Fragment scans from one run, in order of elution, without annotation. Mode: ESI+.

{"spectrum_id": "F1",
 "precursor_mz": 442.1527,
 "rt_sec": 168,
 "ms2": {"185.074": 134, "213.067": 919, "214.069": 132, "339.090": 999, "340.093": 256, "341.089": 44, "355.085": 45, "398.164": 225, "399.165": 79, "400.165": 38, "425.196": 38}}

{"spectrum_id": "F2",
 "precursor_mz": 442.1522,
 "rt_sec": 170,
 "ms2": {"185.073": 106, "213.067": 999, "214.069": 109, "339.090": 972, "340.094": 166, "341.090": 56, "355.084": 60, "398.163": 277, "399.167": 96, "425.193": 54}}

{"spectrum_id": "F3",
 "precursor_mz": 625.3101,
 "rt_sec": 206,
 "ms2": {"491.242": 42, "508.267": 96, "579.306": 48, "581.321": 34, "590.275": 66, "607.301": 120, "608.302": 58, "622.029": 94, "625.310": 999}}

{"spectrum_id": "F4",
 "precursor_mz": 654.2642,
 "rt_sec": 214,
 "ms2": {"380.165": 47, "520.192": 58, "525.221": 72, "537.221": 125, "554.247": 49, "606.259": 64, "636.258": 137, "652.271": 49, "654.265": 999}}

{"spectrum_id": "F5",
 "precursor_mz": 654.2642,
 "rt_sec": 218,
 "ms2": {"211.056": 63, "239.049": 43, "293.056": 40, "293.082": 38, "295.073": 40, "355.117": 53, "406.143": 47, "537.224": 112, "538.224": 44, "554.162": 58, "554.248": 132, "606.253": 39, "618.237": 44, "624.268": 40, "636.256": 82, "637.254": 80, "649.309": 63, "650.315": 38, "652.270": 80, "654.265": 999}}

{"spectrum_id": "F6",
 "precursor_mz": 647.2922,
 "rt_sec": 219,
 "ms2": {"647.294": 999}}

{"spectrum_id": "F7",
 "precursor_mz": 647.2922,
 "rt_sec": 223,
 "ms2": {"627.327": 59, "647.293": 999}}

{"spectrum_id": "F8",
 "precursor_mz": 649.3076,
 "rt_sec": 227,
 "ms2": {"631.297": 49, "645.277": 50, "646.266": 55, "647.293": 504, "649.309": 999}}

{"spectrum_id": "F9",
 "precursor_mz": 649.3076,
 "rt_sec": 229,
 "ms2": {"631.298": 57, "645.279": 88, "646.281": 27, "647.292": 626, "649.308": 999}}

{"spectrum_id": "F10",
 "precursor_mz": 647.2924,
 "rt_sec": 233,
 "ms2": {"634.250": 9, "645.277": 48, "647.293": 999}}

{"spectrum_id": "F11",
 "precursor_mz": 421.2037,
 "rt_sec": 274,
 "ms2": {"195.076": 72, "196.095": 47, "222.098": 65, "223.105": 71, "239.102": 73, "277.118": 48, "305.109": 116, "348.155": 73, "377.189": 90, "403.193": 118, "421.204": 999}}

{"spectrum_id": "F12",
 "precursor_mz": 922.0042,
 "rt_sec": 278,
 "ms2": {"789.988": 45, "922.007": 999}}

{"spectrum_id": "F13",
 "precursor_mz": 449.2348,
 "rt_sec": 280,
 "ms2": {"167.118": 119, "221.128": 65, "267.133": 65, "305.107": 68, "449.236": 999}}

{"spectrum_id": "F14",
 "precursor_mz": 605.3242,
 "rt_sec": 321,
 "ms2": {"323.206": 38, "389.216": 33, "489.228": 40, "562.315": 28, "605.325": 999}}

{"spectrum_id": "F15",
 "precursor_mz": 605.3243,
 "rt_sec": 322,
 "ms2": {"323.205": 51, "389.213": 49, "423.220": 40, "605.325": 999}}

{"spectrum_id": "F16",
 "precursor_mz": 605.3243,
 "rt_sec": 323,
 "ms2": {"307.214": 54, "323.201": 85, "605.324": 999}}

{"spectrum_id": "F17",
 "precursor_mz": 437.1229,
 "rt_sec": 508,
 "ms2": {"348.099": 73, "350.116": 65, "362.115": 102, "363.124": 93, "391.119": 59, "394.106": 61, "408.125": 51, "419.113": 999, "420.116": 273, "421.117": 55, "437.124": 81}}

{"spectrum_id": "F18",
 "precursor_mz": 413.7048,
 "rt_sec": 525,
 "ms2": {"175.149": 999, "193.160": 734, "302.223": 741, "330.218": 867, "413.706": 364}}

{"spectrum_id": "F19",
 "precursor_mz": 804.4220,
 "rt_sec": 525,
 "ms2": {"176.104": 71, "193.160": 87, "252.145": 76, "274.141": 83, "302.223": 999, "303.226": 151, "330.217": 928, "331.220": 209, "343.123": 167, "361.134": 94, "386.165": 75, "444.295": 237, "445.300": 92, "470.272": 134, "475.214": 282, "603.348": 111, "612.272": 91, "613.276": 70, "629.326": 125, "715.374": 80, "786.410": 98, "804.422": 433}}

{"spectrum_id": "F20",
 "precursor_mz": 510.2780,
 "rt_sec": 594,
 "ms2": {"337.251": 64, "412.284": 56, "413.286": 52, "463.099": 58, "469.087": 52, "488.295": 115, "489.300": 56, "510.278": 999}}

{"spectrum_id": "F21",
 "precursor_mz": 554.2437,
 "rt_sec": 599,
 "ms2": {"518.228": 41, "536.236": 135, "537.237": 65, "538.228": 45, "554.245": 999}}

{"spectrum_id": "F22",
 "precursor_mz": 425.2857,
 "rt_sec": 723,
 "ms2": {"425.286": 999, "425.352": 49}}

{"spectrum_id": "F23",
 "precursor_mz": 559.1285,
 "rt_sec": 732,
 "ms2": {"207.033": 61, "208.034": 23, "209.031": 21, "223.065": 53, "224.065": 35, "225.062": 23, "266.999": 85, "267.999": 53, "268.997": 40, "269.997": 9, "281.051": 59, "282.050": 39, "283.049": 36, "284.049": 16, "287.009": 9, "300.060": 10, "355.069": 61, "356.070": 48, "357.066": 68, "358.066": 17, "359.062": 9, "559.129": 999}}

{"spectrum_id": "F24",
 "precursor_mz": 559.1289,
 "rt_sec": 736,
 "ms2": {"200.953": 19, "207.033": 64, "208.033": 37, "209.031": 24, "210.027": 20, "216.941": 32, "223.064": 92, "224.064": 27, "225.044": 38, "225.061": 33, "266.999": 100, "267.999": 58, "268.995": 49, "281.051": 80, "282.051": 42, "283.050": 54, "287.009": 22, "355.070": 49, "356.070": 82, "357.066": 63, "358.068": 32, "559.129": 999}}

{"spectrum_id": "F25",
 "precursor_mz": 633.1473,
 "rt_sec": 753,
 "ms2": {"207.033": 35, "208.034": 14, "209.031": 12, "223.064": 52, "224.065": 14, "225.062": 19, "266.999": 86, "267.999": 36, "268.997": 28, "281.050": 70, "282.052": 35, "283.048": 31, "285.009": 15, "341.016": 45, "342.019": 17, "343.015": 23, "344.016": 10, "355.070": 114, "356.069": 75, "357.067": 63, "358.067": 26, "633.148": 999}}

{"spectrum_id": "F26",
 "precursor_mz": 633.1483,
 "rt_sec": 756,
 "ms2": {"207.033": 37, "208.034": 10, "209.032": 10, "223.064": 53, "224.064": 19, "225.061": 18, "266.999": 77, "268.000": 33, "268.996": 33, "269.997": 8, "281.051": 62, "282.052": 21, "283.049": 26, "285.009": 11, "341.017": 32, "342.018": 20, "343.015": 24, "355.069": 105, "356.070": 71, "357.067": 66, "358.068": 16, "633.149": 999}}

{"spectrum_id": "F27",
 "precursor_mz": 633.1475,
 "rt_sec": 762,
 "ms2": {"158.966": 45, "207.034": 114, "208.035": 61, "223.065": 46, "225.059": 69, "226.950": 79, "267.000": 110, "268.000": 70, "281.050": 55, "283.050": 46, "341.018": 99, "343.016": 52, "355.070": 176, "356.070": 179, "357.068": 122, "358.064": 50, "431.085": 45, "502.218": 102, "633.149": 999}}

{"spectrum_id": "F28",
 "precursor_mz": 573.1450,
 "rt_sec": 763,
 "ms2": {"147.067": 38, "207.034": 99, "207.069": 64, "224.066": 40, "237.079": 147, "238.081": 94, "239.076": 88, "266.999": 121, "268.000": 70, "268.999": 58, "281.051": 137, "282.051": 106, "283.050": 104, "284.048": 53, "343.020": 39, "355.069": 50, "356.070": 106, "357.069": 50, "573.146": 999}}

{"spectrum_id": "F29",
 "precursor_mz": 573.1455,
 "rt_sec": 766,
 "ms2": {"147.068": 20, "207.033": 47, "209.032": 17, "223.065": 41, "224.065": 21, "237.080": 136, "238.080": 51, "239.077": 37, "267.000": 54, "267.999": 34, "268.996": 50, "281.051": 112, "282.052": 78, "283.048": 77, "284.049": 17, "342.018": 25, "343.015": 19, "355.069": 49, "356.071": 50, "357.068": 47, "358.066": 22, "573.145": 999}}

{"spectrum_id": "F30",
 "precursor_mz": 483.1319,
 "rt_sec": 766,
 "ms2": {"207.033": 300, "208.034": 165, "209.031": 144, "221.085": 180, "222.087": 110, "223.066": 146, "224.066": 110, "225.046": 61, "225.059": 73, "266.023": 57, "266.999": 184, "267.999": 167, "268.997": 171, "281.051": 352, "282.051": 347, "283.049": 295, "299.060": 61, "300.063": 59, "355.069": 61, "356.069": 131, "357.066": 153, "483.132": 999}}

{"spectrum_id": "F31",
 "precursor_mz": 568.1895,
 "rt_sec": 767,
 "ms2": {"147.068": 169, "207.033": 339, "221.085": 68, "223.065": 261, "225.045": 59, "237.080": 999, "238.081": 158, "239.077": 102, "266.999": 591, "267.999": 146, "281.051": 989, "282.051": 256, "283.048": 104, "285.009": 76, "299.061": 107, "326.965": 115, "341.017": 201, "342.018": 73, "355.069": 541, "356.071": 223, "357.068": 96, "415.036": 114}}

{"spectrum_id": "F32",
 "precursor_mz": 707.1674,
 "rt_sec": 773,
 "ms2": {"147.069": 10, "207.033": 33, "208.034": 11, "223.064": 41, "224.065": 15, "266.999": 61, "267.999": 25, "268.997": 21, "281.051": 66, "282.051": 33, "283.049": 20, "341.017": 74, "342.017": 42, "343.015": 37, "355.069": 121, "356.069": 78, "357.067": 69, "358.067": 16, "359.027": 12, "429.087": 14, "430.088": 11, "707.167": 999}}

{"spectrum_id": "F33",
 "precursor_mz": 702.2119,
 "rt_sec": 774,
 "ms2": {"147.068": 75, "207.033": 180, "223.065": 308, "224.065": 61, "266.999": 387, "267.999": 86, "268.997": 50, "281.051": 462, "282.051": 85, "283.049": 67, "285.010": 48, "299.061": 61, "341.017": 576, "342.018": 135, "343.015": 94, "355.069": 999, "356.070": 266, "357.067": 140, "359.028": 68, "371.100": 91, "429.088": 122, "430.089": 44}}

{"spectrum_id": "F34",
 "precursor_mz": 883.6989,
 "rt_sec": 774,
 "ms2": {"200.952": 64, "226.952": 44, "336.927": 47, "881.702": 251, "883.699": 999}}

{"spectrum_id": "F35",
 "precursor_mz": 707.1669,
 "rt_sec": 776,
 "ms2": {"147.069": 25, "207.033": 31, "208.034": 26, "223.065": 47, "224.064": 32, "225.063": 20, "266.999": 81, "267.999": 35, "268.997": 29, "281.051": 111, "282.052": 50, "283.049": 29, "341.018": 109, "342.018": 58, "343.015": 57, "355.069": 176, "356.070": 117, "357.068": 84, "358.066": 26, "429.088": 19, "430.088": 19, "707.167": 999}}

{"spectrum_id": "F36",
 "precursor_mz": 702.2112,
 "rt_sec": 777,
 "ms2": {"147.068": 89, "207.034": 176, "223.064": 312, "224.065": 66, "226.951": 70, "266.999": 417, "267.999": 90, "268.995": 57, "281.051": 418, "282.051": 138, "283.048": 93, "285.008": 111, "341.017": 565, "342.017": 102, "343.015": 91, "355.069": 999, "356.070": 258, "357.067": 105, "360.028": 59, "371.100": 78, "429.087": 108, "430.089": 67}}

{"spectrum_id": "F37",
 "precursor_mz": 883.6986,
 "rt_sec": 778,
 "ms2": {"200.953": 40, "226.950": 39, "881.604": 23, "881.704": 228, "883.700": 999}}

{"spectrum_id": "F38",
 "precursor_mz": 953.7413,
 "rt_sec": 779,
 "ms2": {"158.965": 26, "193.055": 18, "200.953": 39, "226.952": 41, "297.297": 34, "311.312": 20, "336.926": 17, "445.334": 22, "530.426": 21, "953.743": 999}}

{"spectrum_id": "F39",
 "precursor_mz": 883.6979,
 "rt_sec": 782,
 "ms2": {"158.966": 25, "200.951": 32, "216.941": 26, "226.951": 46, "413.265": 67, "783.684": 29, "881.619": 35, "881.702": 333, "883.699": 999}}

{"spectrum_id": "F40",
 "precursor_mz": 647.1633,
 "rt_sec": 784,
 "ms2": {"207.033": 27, "221.085": 15, "223.064": 27, "224.065": 12, "237.080": 101, "238.081": 39, "239.078": 27, "266.999": 79, "268.000": 40, "268.997": 37, "281.051": 69, "282.052": 34, "283.048": 36, "285.011": 10, "341.017": 43, "342.018": 31, "343.014": 21, "355.069": 129, "356.070": 90, "357.067": 70, "358.066": 24, "647.164": 999}}

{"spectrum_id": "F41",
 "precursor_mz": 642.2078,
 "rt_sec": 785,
 "ms2": {"147.068": 52, "207.033": 119, "221.085": 82, "223.064": 139, "237.080": 619, "238.080": 97, "239.078": 46, "266.999": 471, "268.000": 85, "268.997": 53, "281.051": 460, "282.051": 96, "283.049": 59, "285.009": 81, "299.061": 52, "341.017": 315, "342.017": 77, "343.016": 48, "355.069": 999, "356.069": 264, "357.068": 149, "429.089": 41}}

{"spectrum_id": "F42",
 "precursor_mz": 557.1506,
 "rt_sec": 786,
 "ms2": {"207.033": 101, "208.034": 47, "209.031": 42, "216.942": 39, "221.085": 45, "223.064": 67, "224.065": 39, "225.062": 31, "266.999": 110, "267.999": 58, "268.996": 51, "281.051": 84, "282.051": 63, "283.048": 64, "341.018": 31, "342.017": 26, "343.014": 25, "355.069": 52, "356.069": 87, "357.066": 60, "358.065": 21, "557.150": 999}}

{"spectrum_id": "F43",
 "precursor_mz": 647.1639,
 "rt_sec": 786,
 "ms2": {"147.067": 21, "207.033": 35, "221.086": 14, "223.064": 32, "224.065": 16, "237.080": 136, "238.080": 39, "239.076": 45, "266.999": 86, "267.999": 43, "268.997": 35, "281.051": 93, "282.052": 41, "283.048": 30, "341.017": 45, "342.017": 34, "343.016": 27, "355.069": 123, "356.070": 109, "357.067": 79, "358.068": 24, "647.164": 999}}

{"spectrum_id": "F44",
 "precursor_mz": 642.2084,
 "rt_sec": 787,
 "ms2": {"147.068": 51, "207.033": 136, "221.084": 82, "223.064": 152, "237.080": 660, "238.081": 109, "239.077": 53, "266.999": 488, "268.000": 107, "268.997": 63, "281.051": 465, "282.051": 160, "283.050": 62, "285.009": 68, "299.060": 49, "341.017": 319, "342.017": 118, "343.015": 51, "355.069": 999, "356.070": 286, "357.067": 192, "429.088": 53}}

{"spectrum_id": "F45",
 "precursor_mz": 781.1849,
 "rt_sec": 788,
 "ms2": {"147.068": 18, "207.033": 33, "223.064": 49, "224.064": 16, "266.999": 76, "267.999": 23, "268.996": 17, "281.051": 94, "282.051": 40, "283.048": 31, "341.017": 109, "342.017": 42, "343.015": 31, "355.069": 211, "356.070": 91, "357.067": 65, "358.066": 14, "359.027": 14, "371.100": 17, "429.087": 25, "430.089": 14, "781.186": 999}}

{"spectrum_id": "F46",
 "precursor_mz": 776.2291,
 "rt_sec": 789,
 "ms2": {"147.068": 67, "207.033": 115, "223.064": 226, "266.999": 269, "267.999": 58, "281.051": 441, "282.052": 107, "283.048": 46, "285.009": 49, "297.082": 53, "299.062": 53, "341.017": 457, "342.018": 125, "343.015": 84, "355.069": 999, "356.070": 262, "357.067": 125, "359.028": 48, "371.100": 106, "415.035": 38, "429.087": 144, "430.089": 41}}

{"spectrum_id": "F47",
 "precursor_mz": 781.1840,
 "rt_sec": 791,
 "ms2": {"207.033": 38, "223.064": 93, "266.999": 97, "267.999": 37, "268.997": 38, "281.050": 156, "282.051": 60, "283.049": 37, "299.063": 33, "341.017": 147, "342.017": 86, "343.016": 64, "355.069": 308, "356.070": 151, "357.067": 96, "358.067": 32, "371.101": 34, "372.102": 25, "429.088": 38, "430.084": 26, "431.084": 22, "781.185": 999}}

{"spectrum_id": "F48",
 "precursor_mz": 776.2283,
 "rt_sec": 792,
 "ms2": {"147.069": 134, "207.032": 196, "223.065": 234, "266.999": 303, "267.999": 95, "281.051": 454, "282.051": 164, "283.048": 81, "299.061": 65, "341.017": 552, "342.017": 165, "343.015": 62, "355.070": 999, "356.070": 307, "357.067": 171, "359.027": 103, "368.905": 65, "371.100": 118, "415.034": 59, "429.086": 192, "430.088": 62, "431.089": 60}}

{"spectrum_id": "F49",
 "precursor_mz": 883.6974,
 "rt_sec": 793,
 "ms2": {"158.968": 28, "200.953": 69, "226.951": 43, "771.676": 18, "881.704": 253, "883.700": 999}}

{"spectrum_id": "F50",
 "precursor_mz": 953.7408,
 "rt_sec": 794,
 "ms2": {"158.966": 15, "179.004": 12, "193.055": 16, "200.954": 19, "226.953": 29, "267.033": 15, "297.296": 24, "311.312": 12, "336.924": 12, "529.433": 15, "530.432": 27, "697.618": 21, "698.621": 17, "953.744": 999}}

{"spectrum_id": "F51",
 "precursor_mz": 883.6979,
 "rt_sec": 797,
 "ms2": {"200.953": 47, "326.917": 22, "549.191": 20, "881.702": 287, "883.699": 999}}

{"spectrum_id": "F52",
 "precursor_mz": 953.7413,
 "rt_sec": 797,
 "ms2": {"179.003": 15, "200.950": 23, "226.952": 16, "278.151": 15, "297.296": 31, "311.311": 17, "478.876": 19, "529.427": 23, "697.611": 13, "950.815": 17, "953.743": 999}}

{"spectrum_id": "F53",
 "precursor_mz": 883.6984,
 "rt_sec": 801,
 "ms2": {"200.955": 23, "226.951": 64, "478.878": 24, "541.118": 31, "544.111": 20, "881.703": 263, "883.700": 999}}

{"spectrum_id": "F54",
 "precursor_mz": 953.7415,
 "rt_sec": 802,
 "ms2": {"200.953": 48, "226.952": 56, "311.313": 18, "336.927": 20, "529.428": 20, "953.744": 999}}

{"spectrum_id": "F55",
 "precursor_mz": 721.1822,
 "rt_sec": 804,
 "ms2": {"147.068": 15, "207.033": 27, "223.064": 22, "237.079": 147, "238.080": 45, "239.077": 28, "266.999": 79, "268.000": 25, "268.997": 25, "281.051": 67, "282.051": 34, "283.049": 18, "341.017": 103, "342.017": 74, "343.015": 60, "355.069": 159, "356.070": 90, "357.067": 82, "358.066": 20, "429.086": 15, "430.089": 21, "721.182": 999}}

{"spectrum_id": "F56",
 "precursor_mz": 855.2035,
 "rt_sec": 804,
 "ms2": {"207.033": 29, "223.064": 31, "266.999": 58, "268.000": 19, "268.996": 19, "281.051": 79, "282.052": 37, "283.048": 26, "299.063": 14, "341.017": 91, "342.017": 45, "343.015": 34, "355.069": 250, "356.069": 96, "357.067": 75, "358.067": 20, "371.100": 24, "372.101": 18, "429.087": 35, "430.088": 24, "431.085": 19, "855.204": 999}}

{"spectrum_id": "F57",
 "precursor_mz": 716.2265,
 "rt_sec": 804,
 "ms2": {"147.068": 87, "163.063": 52, "207.033": 130, "221.085": 65, "223.064": 126, "237.080": 577, "238.080": 104, "239.077": 59, "266.999": 294, "268.000": 77, "281.051": 354, "282.051": 67, "283.048": 56, "341.017": 642, "342.017": 177, "343.015": 106, "355.069": 999, "356.069": 211, "357.067": 121, "359.028": 59, "371.099": 53, "429.087": 147}}

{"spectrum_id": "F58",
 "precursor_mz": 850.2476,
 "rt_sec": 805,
 "ms2": {"207.033": 88, "221.085": 65, "223.065": 166, "266.999": 211, "267.999": 70, "281.051": 373, "282.051": 100, "283.048": 45, "285.010": 48, "297.082": 44, "299.061": 39, "341.017": 444, "342.017": 122, "343.015": 79, "355.069": 999, "356.070": 313, "357.067": 152, "359.027": 43, "371.100": 133, "415.035": 54, "429.087": 147, "430.087": 69}}

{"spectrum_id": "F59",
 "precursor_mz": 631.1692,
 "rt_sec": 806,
 "ms2": {"207.033": 80, "208.033": 28, "209.031": 26, "223.064": 67, "224.065": 27, "225.062": 17, "266.999": 125, "268.000": 40, "268.997": 39, "269.997": 14, "281.051": 118, "282.051": 49, "283.049": 46, "300.062": 18, "341.016": 52, "342.018": 43, "343.015": 28, "355.069": 154, "356.070": 94, "357.067": 106, "358.068": 21, "631.169": 999}}

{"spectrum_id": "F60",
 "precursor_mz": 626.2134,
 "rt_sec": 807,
 "ms2": {"147.068": 77, "207.033": 288, "216.942": 95, "223.064": 401, "224.065": 77, "225.042": 59, "266.999": 639, "267.999": 132, "268.996": 91, "281.051": 682, "282.051": 183, "283.050": 104, "285.009": 94, "299.061": 71, "341.017": 435, "342.017": 144, "343.015": 82, "355.069": 999, "356.070": 361, "357.067": 188, "371.100": 73, "429.087": 78}}

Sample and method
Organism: Streptomyces
Mass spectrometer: Bruker maXis ESI Quadrupole TOF
Study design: Extracts of many Streptomyces strains, mostly insect-associated, were profiled by untargeted LC-MS metabolomics to compare chemical diversity. Each run is a different strain grown on agar, so the design is a strain survey without defined replicate groups.
Medium: YPM agar
Extract: methanol, solid phase extraction
Material: agar culture extract
